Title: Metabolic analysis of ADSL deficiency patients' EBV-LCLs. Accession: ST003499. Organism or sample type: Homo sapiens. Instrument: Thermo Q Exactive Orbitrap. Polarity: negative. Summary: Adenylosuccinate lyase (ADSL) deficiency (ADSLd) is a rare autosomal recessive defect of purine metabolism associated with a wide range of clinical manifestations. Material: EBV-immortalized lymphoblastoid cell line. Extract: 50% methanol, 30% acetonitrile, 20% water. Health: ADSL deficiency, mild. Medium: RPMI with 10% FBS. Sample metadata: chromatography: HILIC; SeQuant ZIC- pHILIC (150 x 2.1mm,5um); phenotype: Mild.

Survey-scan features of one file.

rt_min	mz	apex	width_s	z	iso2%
10.90	225.099	1.7e5	8	-	-
10.90	372.023	8.3e4	8	-	-
10.90	117.929	7.8e4	13	-	-
10.90	208.935	7.8e4	9	-	-
10.90	241.072	6.9e4	47	-	-
10.90	196.903	6.2e4	6	-	-
10.90	271.082	5.7e4	13	-	-
10.90	219.161	4.9e4	8	-	-
10.90	121.066	4.5e4	6	-	-
10.90	219.193	4.4e4	9	-	-
10.92	95.980	5.9e5	45	-	-
10.92	116.929	4.8e5	15	-	-
10.92	232.925	4.6e5	8	-	-
10.92	173.957	4.0e5	10	1	-
10.92	174.955	3.1e5	9	-	-
10.92	228.932	2.0e5	10	-	-
10.92	252.884	1.5e5	10	-	-
10.92	350.041	1.5e5	11	-	-
10.92	154.062	1.4e5	9	-	-
10.92	272.884	1.1e5	10	-	-
10.92	188.939	1.0e5	13	-	-
10.92	411.091	8.8e4	10	-	-
10.92	159.030	8.0e4	24	-	-
10.92	206.950	7.3e4	8	-	-
10.92	233.925	7.1e4	6	-	-
10.92	310.902	6.7e4	5	-	-
10.92	94.984	6.5e4	16	-	-
10.92	198.023	5.3e4	68	-	-
10.92	167.071	5.1e4	49	-	-
10.92	202.072	5.0e4	16	-	-
10.94	154.947	5.8e5	9	-	-
10.94	162.960	2.7e5	11	-	-
10.94	235.954	2.2e5	10	-	-
10.94	126.905	1.5e5	21	-	-
10.94	195.906	1.4e5	14	-	-
10.94	222.915	1.0e5	8	-	-
10.94	137.036	1.0e5	15	-	-
10.94	313.931	9.1e4	8	-	-
10.94	294.904	8.7e4	8	-	-
10.94	155.947	7.6e4	9	-	-
10.94	206.047	6.8e4	14	-	-
10.94	208.098	5.2e4	25	-	-
10.94	115.051	4.7e4	14	-	-
10.94	257.103	4.6e4	21	-	-
10.96	254.882	1.3e5	10	-	-
10.96	299.969	1.1e5	9	-	-
10.96	301.065	6.4e4	9	-	-
10.96	226.109	5.8e4	16	-	-
10.96	209.082	4.9e4	16	-	-
10.96	130.059	4.5e4	16	-	-
10.99	194.005	3.6e5	13	-	-
10.99	142.051	3.0e5	521	-	-
10.99	132.024	2.8e5	14	-	-
10.99	259.977	2.5e5	8	-	-
10.99	205.072	8.2e4	43	-	-
10.99	383.974	7.0e4	6	-	-
10.99	227.981	6.0e4	9	-	-
10.99	192.911	5.8e4	9	-	-
10.99	211.098	4.9e4	54	-	-
11.01	305.996	2.5e5	9	-	-
11.01	160.061	1.3e5	13	-	-
11.01	217.008	8.8e4	14	-	-
11.01	169.123	6.4e4	76	-	-
11.01	461.097	6.3e4	6	-	-
11.01	187.025	6.2e4	28	-	-
11.01	171.031	6.0e4	79	-	-
11.01	159.103	5.9e4	73	-	-
11.03	309.032	2.1e5	8	-	-
11.03	132.022	1.8e5	14	-	-
11.03	187.988	1.5e5	11	-	-
11.03	78.959	1.4e5	10	-	-
11.03	331.013	1.4e5	8	-	-
11.03	132.040	1.2e5	5	-	-
11.03	203.056	1.2e5	53	-	-
11.03	143.916	1.1e5	49	-	-
11.03	216.012	1.0e5	10	-	-
11.03	483.079	9.3e4	9	-	-
11.03	152.072	7.1e4	25	-	-
11.03	181.014	7.1e4	19	-	-
11.03	442.070	7.1e4	6	-	-
11.03	343.118	6.5e4	6	-	-
11.03	132.020	6.0e4	13	-	-
11.03	223.109	5.1e4	13	-	-
11.05	191.020	2.6e5	9	-	-
11.05	128.072	5.3e4	18	-	-
11.05	251.989	4.7e4	8	-	-
11.07	133.027	2.8e5	14	-	-
11.07	131.083	1.8e5	13	-	-
11.07	156.030	8.6e4	9	-	-
11.07	102.020	8.5e4	37	-	-
11.07	492.098	8.0e4	5	-	-
11.07	127.015	6.2e4	8	-	-
11.07	241.108	5.6e4	42	-	-
11.09	175.061	4.3e5	116	-	-
11.09	337.079	3.2e5	10	-	-
11.09	315.097	3.2e5	9	-	-
11.09	95.962	1.9e5	6	-	-
11.09	213.017	1.3e5	11	-	-
11.09	230.986	4.6e4	20	-	-
11.11	154.027	4.4e5	15	-	-
